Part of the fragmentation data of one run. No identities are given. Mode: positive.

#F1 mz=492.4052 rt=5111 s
Mass = 114.062 211.058 213.030 270.205 310.234 311.931 375.452 380.382 405.269 414.040 432.229 433.249 434.271 435.271 447.486 449.147 456.283 457.239 474.383 475.452 477.226 483.555
Int. = 7 7 7 19 8 8 11 7 9 8 25 30 44 7 64 8 11 8 100 37 8 8

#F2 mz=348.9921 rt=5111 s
Mass = 112.075 211.268 273.762 288.982 296.285
Int. = 73 58 58 100 59

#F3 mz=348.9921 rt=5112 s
Mass = 81.076 99.059 133.117 146.118 153.078 163.160 175.152 179.206 203.920 219.063 247.250 249.280 254.320 261.259 289.245 291.227 303.183 307.220 321.314 324.840 331.381 340.261
Int. = 6 25 8 10 6 19 12 7 6 13 5 5 18 5 8 6 12 22 11 15 100 21

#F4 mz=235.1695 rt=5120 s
Mass = 118.113 132.064 193.180 217.182 218.261
Int. = 100 5 25 16 13

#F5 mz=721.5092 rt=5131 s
Mass = 184.111 313.205 400.355 457.788 521.602 574.480 575.678 589.607 591.374 595.613 597.846 604.190 608.676 633.566 636.583 637.386 645.608 661.603 662.988 685.795 702.903 704.017
Int. = 29 16 13 17 13 12 15 13 13 27 20 12 13 12 14 17 12 51 37 33 19 100

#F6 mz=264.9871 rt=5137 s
Mass = 221.993 222.977 223.978 224.979 264.987
Int. = 9 100 71 28 69

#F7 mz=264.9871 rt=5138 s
Mass = 97.027 123.057 132.108 133.099 134.110 149.025 151.176 165.204 166.982 173.078 177.106 179.153 181.016 205.219 207.036 209.184 221.004 223.117 229.197 237.178 247.120 247.891
Int. = 8 12 94 100 11 7 5 7 8 5 7 9 15 17 14 8 9 30 10 5 89 6

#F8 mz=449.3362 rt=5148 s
Mass = 86.102 100.063 141.170 142.144 143.078 289.192 290.213 291.152 307.284 308.316 309.337 339.320 344.354 361.281 389.328 390.695 391.394 403.288 407.277 431.449 433.113 441.038
Int. = 17 11 59 54 18 20 60 100 15 18 29 14 10 20 32 16 36 13 11 98 29 19

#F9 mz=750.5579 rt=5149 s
Mass = 184.007 364.399 390.340 438.516 479.507 626.822 633.856 638.825 648.578 655.615 687.556 690.600 692.264 705.638 707.602 714.652 715.812 720.735 722.913 732.374 733.568 742.065
Int. = 18 44 71 18 41 100 23 23 19 21 32 20 36 32 32 43 33 34 28 83 54 27

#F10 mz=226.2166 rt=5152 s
Mass = 72.106 80.980 86.084 95.046 100.087 123.002 138.070 141.133 149.093 152.138 152.990 166.162 167.098 180.170 181.148 184.188 184.975 190.131 191.200 192.147 208.157 209.209
Int. = 28 8 29 10 29 16 7 7 8 9 10 92 17 39 24 34 25 32 19 8 100 57

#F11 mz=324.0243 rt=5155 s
Mass = 132.030 161.901 163.059 167.187 169.212 179.036 210.135 222.141 245.088 253.288 261.185 264.171 265.047 266.125 269.269 278.350 283.038 288.340 295.369 305.268 306.299 307.236
Int. = 7 11 9 16 9 29 19 14 8 10 13 100 32 10 7 9 6 6 8 45 63 40

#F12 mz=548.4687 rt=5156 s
Mass = 237.173 265.107 305.215 308.034 311.324 312.363 361.351 376.259 387.287 446.299 470.780 474.786 475.480 487.937 488.778 489.412 490.358 495.303 512.612 530.473 531.521 540.257
Int. = 11 9 25 14 15 11 9 11 9 11 12 33 94 12 45 17 19 9 9 83 100 57

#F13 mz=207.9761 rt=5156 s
Mass = 100.097 148.111 166.086 167.087 190.123 190.158 205.963 207.976
Int. = 1 2 6 2 2 2 2 100

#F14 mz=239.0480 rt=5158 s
Mass = 89.120 125.053 133.054 139.136 152.045 157.089 166.095 169.097 179.027 181.076 183.172 193.201 195.188 195.981 197.143 199.164 203.204 209.216 221.195 221.995
Int. = 6 5 29 4 4 6 6 5 88 12 10 16 9 15 47 11 12 7 100 11

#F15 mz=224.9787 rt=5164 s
Mass = 105.034 138.000 162.000 164.922 165.102 166.957 179.027 183.113 196.965 197.039 197.095 207.113 207.137 207.174 207.975 224.979
Int. = 1 4 2 3 1 14 6 3 1 1 1 1 1 1 1 100

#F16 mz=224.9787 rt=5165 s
Mass = 109.123 112.107 123.140 135.143 137.079 139.051 162.968 164.180 165.199 166.100 167.003 168.145 179.021 181.160 182.019 183.993 189.199 207.229 208.907
Int. = 12 8 18 5 7 6 4 7 9 6 13 9 88 4 5 48 24 100 16

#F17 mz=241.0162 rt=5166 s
Mass = 100.038 123.058 181.014 181.986 183.179 199.209 200.097 205.253 213.079 222.197 223.129
Int. = 5 7 100 98 5 11 5 7 6 12 57

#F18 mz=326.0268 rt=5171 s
Mass = 124.011 139.081 153.987 181.021 197.977 212.179 248.102 249.028 251.974 263.175 265.914 267.033 268.126 269.234 270.289 284.192 285.239 290.324 307.354 308.280 309.310 316.230
Int. = 8 10 11 11 10 5 5 11 4 24 88 36 30 11 5 6 9 20 7 100 37 17

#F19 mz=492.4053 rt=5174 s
Mass = 233.138 268.219 270.295 325.377 334.271 367.393 375.450 387.338 390.174 407.068 417.470 429.369 432.327 433.136 434.353 446.223 447.472 449.395 450.343 474.436 475.526 483.907
Int. = 6 5 13 6 10 7 8 10 5 11 5 5 44 12 19 9 62 9 10 100 59 26

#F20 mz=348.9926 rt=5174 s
Mass = 112.076 113.138 220.184 223.034 257.848 258.045 288.980 324.040
Int. = 93 96 76 76 87 66 100 90

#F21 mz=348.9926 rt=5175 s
Mass = 88.988 109.089 141.814 165.195 167.176 178.020 187.201 195.065 203.191 221.212 233.086 246.001 251.135 289.257 291.165 292.363 294.336 307.314 330.407 331.392 332.349 340.187
Int. = 11 9 18 7 8 8 13 12 11 12 11 9 14 12 22 8 11 26 13 100 22 20

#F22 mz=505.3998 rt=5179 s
Mass = 374.188 413.177 417.446 418.978 420.271 428.436 445.376 447.347 455.027 461.401 469.998 477.816 487.429 488.570 496.773 497.751
Int. = 9 8 4 10 11 7 18 25 5 6 15 10 100 7 16 7

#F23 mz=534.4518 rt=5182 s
Mass = 217.160 251.140 271.265 304.223 319.264 333.177 411.469 417.401 446.407 457.385 460.553 471.395 474.407 476.360 477.369 492.989 499.396 502.529 516.519 517.532 525.337 528.092
Int. = 5 15 14 5 8 8 7 5 8 8 15 6 36 24 16 9 5 10 100 62 7 9

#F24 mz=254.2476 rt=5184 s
Mass = 110.121 125.056 137.101 140.051 142.083 145.026 168.207 169.027 177.105 184.102 186.969 194.140 196.135 197.126 208.163 211.834 218.106 219.170 220.215 230.867 236.103 237.129
Int. = 6 19 16 12 14 12 19 16 6 21 15 15 37 25 14 7 21 9 19 8 100 76

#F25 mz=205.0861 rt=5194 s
Mass = 110.140 116.838 131.930 149.132 162.945 162.997 205.088
Int. = 23 18 18 24 43 100 85

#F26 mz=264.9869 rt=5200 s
Mass = 221.992 222.977 223.978 224.979 264.987
Int. = 8 100 72 27 72

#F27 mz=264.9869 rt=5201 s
Mass = 132.166 133.135 134.114 151.093 152.970 159.080 175.032 177.144 181.057 183.182 191.229 194.081 195.112 204.032 205.234 209.173 223.943 229.220 246.232 247.264 248.198
Int. = 67 87 10 9 4 6 8 9 4 5 5 9 4 7 21 6 4 5 9 100 5

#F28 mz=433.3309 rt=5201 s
Mass = 98.984 115.967 149.023 162.002 179.026 207.960 210.949 221.955 300.270 380.029
Int. = 100 5 41 4 5 5 5 4 4 4

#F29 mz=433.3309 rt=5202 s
Mass = 85.113 99.059 127.100 141.160 149.047 233.050 275.152 289.233 293.353 303.224 307.272 320.959 323.058 333.775 346.957 373.140 375.273 391.273 397.346 415.484 416.394 424.838
Int. = 61 18 75 79 26 8 84 100 32 8 42 38 22 8 9 11 24 11 8 68 40 9

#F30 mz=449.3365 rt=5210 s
Mass = 99.080 141.036 142.135 143.185 207.019 289.200 290.107 291.101 307.267 308.175 309.274 349.862 369.454 375.313 387.349 388.860 391.359 413.455 431.422 432.527 433.156 440.500
Int. = 18 49 21 18 8 15 49 76 15 20 42 15 7 8 7 21 27 19 100 23 9 8

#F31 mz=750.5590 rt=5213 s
Mass = 184.140 290.178 361.234 390.235 415.382 507.388 522.362 523.589 569.346 604.858 609.758 626.715 640.778 652.916 668.565 688.614 690.596 692.692 707.736 715.606 732.651 733.651
Int. = 55 14 22 50 14 36 21 12 21 15 34 100 24 31 17 22 49 23 24 18 92 77

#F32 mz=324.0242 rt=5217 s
Mass = 222.977 264.003 264.987
Int. = 19 45 100

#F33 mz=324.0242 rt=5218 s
Mass = 125.117 152.160 160.991 163.158 165.200 178.135 179.083 180.209 194.157 196.157 223.267 259.289 261.194 263.211 264.161 265.147 266.313 279.171 282.157 306.350 307.273 310.246
Int. = 6 9 7 14 7 13 40 15 9 9 10 9 10 8 79 33 31 27 13 100 70 7

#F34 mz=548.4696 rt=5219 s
Mass = 233.007 277.995 305.211 306.169 418.294 419.472 450.366 461.674 474.569 475.457 485.358 486.660 488.320 489.478 490.389 491.315 513.416 521.597 530.378 531.514 539.525 540.434
Int. = 6 4 15 9 10 11 8 9 8 100 8 6 9 21 11 7 11 4 40 46 9 10

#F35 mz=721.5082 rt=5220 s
Mass = 183.999 277.179 407.380 464.260 480.757 515.741 525.526 576.206 588.783 619.832 624.788 633.612 636.456 639.873 650.682 658.409 661.516 677.446 702.832 703.737 704.537 712.528
Int. = 48 11 9 16 11 9 16 10 19 17 9 17 24 19 14 14 71 9 12 100 30 31

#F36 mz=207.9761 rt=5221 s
Mass = 166.086 166.122 166.941 187.878 190.121 207.976
Int. = 4 2 2 2 2 100

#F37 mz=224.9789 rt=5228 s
Mass = 105.033 108.904 138.000 162.000 164.923 166.957 179.027 182.155 183.006 183.113 184.968 196.966 197.095 207.149 207.186 207.976 224.979
Int. = 1 1 5 2 2 15 4 1 1 3 1 3 1 1 1 1 100

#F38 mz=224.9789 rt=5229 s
Mass = 127.089 143.162 165.062 167.106 169.147 179.112 182.058 183.165 183.962 201.982 207.207
Int. = 4 4 21 10 6 57 8 10 31 10 100

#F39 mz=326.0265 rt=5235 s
Mass = 124.068 132.147 152.201 181.095 183.098 192.234 199.091 211.255 212.190 238.145 263.086 266.126 267.178 268.331 269.307 270.277 284.345 298.294 307.365 308.348 309.322 309.963
Int. = 5 6 8 9 4 13 5 5 5 6 12 61 48 7 10 5 20 5 36 100 34 5

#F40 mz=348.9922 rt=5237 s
Mass = 108.946 149.062 163.118 170.034 193.199 195.146 209.035 247.129 249.250 252.082 261.177 266.944 269.142 274.332 287.260 289.200 290.027 301.271 303.276 307.349 320.343 331.316
Int. = 14 9 12 12 16 32 9 20 11 15 14 22 13 8 16 35 10 14 12 16 27 100

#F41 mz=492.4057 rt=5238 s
Mass = 220.133 259.273 305.106 307.178 329.652 365.225 376.344 395.911 403.447 405.327 407.170 419.099 432.322 433.124 434.341 447.475 450.458 457.478 462.332 474.516 475.403 483.734
Int. = 9 15 7 7 8 12 10 12 7 9 13 15 52 23 30 100 14 9 10 97 53 25

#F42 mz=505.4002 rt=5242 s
Mass = 179.057 283.287 292.242 323.283 350.926 355.164 364.260 375.426 385.208 388.374 391.475 419.454 425.469 445.369 447.209 448.514 449.410 461.364 476.447 478.066 488.558 496.592
Int. = 18 20 19 25 33 21 21 37 19 23 22 26 16 100 62 22 19 22 33 33 61 71

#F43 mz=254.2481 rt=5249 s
Mass = 109.147 123.036 163.165 166.118 169.146 170.086 176.159 181.078 185.163 192.092 193.191 194.131 195.197 207.141 209.240 209.973 211.080 212.191 218.118 222.184 236.184 237.291
Int. = 8 8 8 7 9 8 14 8 8 13 8 27 14 7 7 7 19 13 17 6 100 31

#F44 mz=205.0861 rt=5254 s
Mass = 106.910 108.905 111.950 121.102 135.117 153.975 162.946 162.997 177.126 205.088
Int. = 25 30 18 22 26 18 31 100 25 89

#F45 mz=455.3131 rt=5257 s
Mass = 207.243 211.165 243.099 251.242 263.111 273.189 301.332 311.352 321.320 343.421 367.345 370.213 371.079 392.484 395.360 396.300 397.480 413.293 437.389 438.499 446.491 447.110
Int. = 5 7 5 7 7 7 5 9 5 8 9 18 8 5 48 9 8 27 100 75 24 7

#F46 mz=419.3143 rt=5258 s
Mass = 113.022 127.093 140.951 148.985 187.120 191.056 255.166 266.957 272.196 275.110 279.071 293.225 360.347 361.360 373.404 377.328 378.312 383.390 399.432 401.404 402.258 410.807
Int. = 14 48 9 40 6 8 6 10 8 100 10 50 8 15 10 8 8 7 6 48 22 14

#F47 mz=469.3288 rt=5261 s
Mass = 170.990 199.172 213.124 329.271 330.363 339.296 343.337 349.229 368.338 401.194 408.466 409.350 410.739 411.383 427.379 430.689 433.116 439.499 450.493 451.448 452.410 460.976
Int. = 7 5 6 100 7 7 7 8 7 6 9 51 5 8 17 14 15 7 22 91 73 18

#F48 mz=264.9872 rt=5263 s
Mass = 221.993 222.977 223.978 224.979 264.987
Int. = 8 100 75 28 73

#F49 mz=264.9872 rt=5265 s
Mass = 83.063 123.072 132.101 133.126 134.121 137.118 151.106 155.168 181.066 195.227 205.015 207.156 209.145 219.187 222.016 223.150 224.120 228.090 229.290 242.035 247.251 247.942
Int. = 6 5 67 90 7 10 12 11 24 5 26 8 16 6 5 33 15 5 5 5 100 7

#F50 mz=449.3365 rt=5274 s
Mass = 85.078 99.082 100.106 141.057 143.183 149.048 179.156 238.208 290.258 291.245 308.241 309.244 364.211 377.304 387.390 389.349 391.315 393.285 408.475 431.427 432.385 433.420
Int. = 28 10 11 61 7 9 8 8 50 54 14 13 8 7 8 42 20 9 12 100 34 12

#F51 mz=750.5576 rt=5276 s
Mass = 166.010 364.362 390.274 392.403 493.770 526.585 527.673 560.691 611.758 626.748 644.483 649.004 663.746 665.693 688.891 690.745 692.019 694.839 718.406 732.622 733.257 733.903
Int. = 19 44 92 21 14 17 13 20 14 100 19 14 16 47 11 54 13 16 11 79 41 14

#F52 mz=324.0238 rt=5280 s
Mass = 107.951 151.181 168.182 169.107 177.138 179.009 180.165 193.198 210.083 254.263 261.269 264.212 265.129 267.214 277.223 278.331 282.307 287.283 288.174 305.305 306.274 307.231
Int. = 6 14 5 9 7 6 13 16 14 6 5 54 25 11 7 6 5 14 5 54 100 36

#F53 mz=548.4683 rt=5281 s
Mass = 151.164 231.276 270.265 305.245 306.257 318.345 362.263 418.253 419.468 461.525 463.237 475.539 480.565 488.488 489.300 490.492 503.436 512.565 518.528 530.554 531.450 540.089
Int. = 6 8 7 11 17 7 11 41 7 11 10 100 18 34 22 33 10 7 18 68 62 27

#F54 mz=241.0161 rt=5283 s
Mass = 157.148 180.949 181.925 183.003 195.235 199.201 222.274 223.161
Int. = 4 100 92 12 18 9 10 37

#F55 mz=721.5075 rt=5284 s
Mass = 184.035 185.204 353.371 483.589 495.456 497.482 533.318 594.677 595.554 597.691 606.774 609.462 623.621 634.051 636.776 639.805 642.718 658.764 661.939 702.811 703.843 704.798
Int. = 63 47 27 45 42 28 29 34 54 68 84 28 72 32 38 26 32 31 52 42 100 90

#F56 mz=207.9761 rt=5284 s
Mass = 98.020 104.124 147.113 148.111 166.086 169.987 184.078 207.976
Int. = 2 2 2 2 4 2 1 100

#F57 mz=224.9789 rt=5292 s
Mass = 105.033 108.904 138.000 138.984 151.123 156.011 162.001 164.923 166.957 179.027 183.113 184.968 196.966 207.150 207.186 207.975 224.979
Int. = 2 1 4 1 1 1 2 1 16 4 4 1 3 1 1 1 100

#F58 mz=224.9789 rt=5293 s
Mass = 123.019 125.117 164.956 168.184 169.015 179.106 182.165 183.088 189.177 197.087 207.162 208.167
Int. = 12 5 41 11 4 64 12 21 9 26 100 13

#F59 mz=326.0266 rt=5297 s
Mass = 223.978 224.979 266.005 266.989
Int. = 5 35 39 100

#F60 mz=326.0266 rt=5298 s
Mass = 125.008 136.991 151.095 164.038 183.125 205.175 219.190 225.180 226.214 237.280 240.058 254.108 258.178 266.114 267.187 268.091 283.284 284.123 285.106 307.287 308.357 309.294
Int. = 5 7 8 10 17 8 7 12 7 8 8 6 8 89 30 17 15 6 6 32 100 30

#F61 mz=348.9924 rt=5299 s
Mass = 103.019 112.976 114.056 121.014 154.181 263.160 273.949 337.886 340.694
Int. = 91 85 89 82 85 95 87 92 100

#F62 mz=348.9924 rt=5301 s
Mass = 86.081 108.988 123.084 137.107 138.059 155.050 166.974 178.069 179.083 191.107 198.168 221.256 223.136 232.263 264.071 267.301 269.315 289.898 291.242 331.402 332.308
Int. = 8 5 5 8 12 6 6 11 5 8 5 6 9 8 12 7 15 22 38 100 5

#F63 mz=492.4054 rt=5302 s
Mass = 133.087 165.107 175.073 238.830 270.289 274.206 293.097 341.120 374.365 377.370 379.105 393.379 407.147 415.254 432.288 433.324 434.363 447.465 457.547 474.462 475.520 483.945
Int. = 11 9 15 12 32 12 11 12 10 9 24 46 10 20 32 22 32 47 17 100 56 34

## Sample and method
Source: Homo sapiens
Instrument: LTQ Orbitrap Velos
Study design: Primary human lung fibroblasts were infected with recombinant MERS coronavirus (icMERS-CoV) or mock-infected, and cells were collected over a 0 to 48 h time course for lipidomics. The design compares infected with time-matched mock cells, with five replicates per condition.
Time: 12 h
Method: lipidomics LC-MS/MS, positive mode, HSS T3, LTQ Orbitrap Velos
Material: primary lung fibroblasts
Treatment: icMERS-CoV infection
Dataset: Primary human fibroblasts lipidome response to an icMERS coronavirus
Accession: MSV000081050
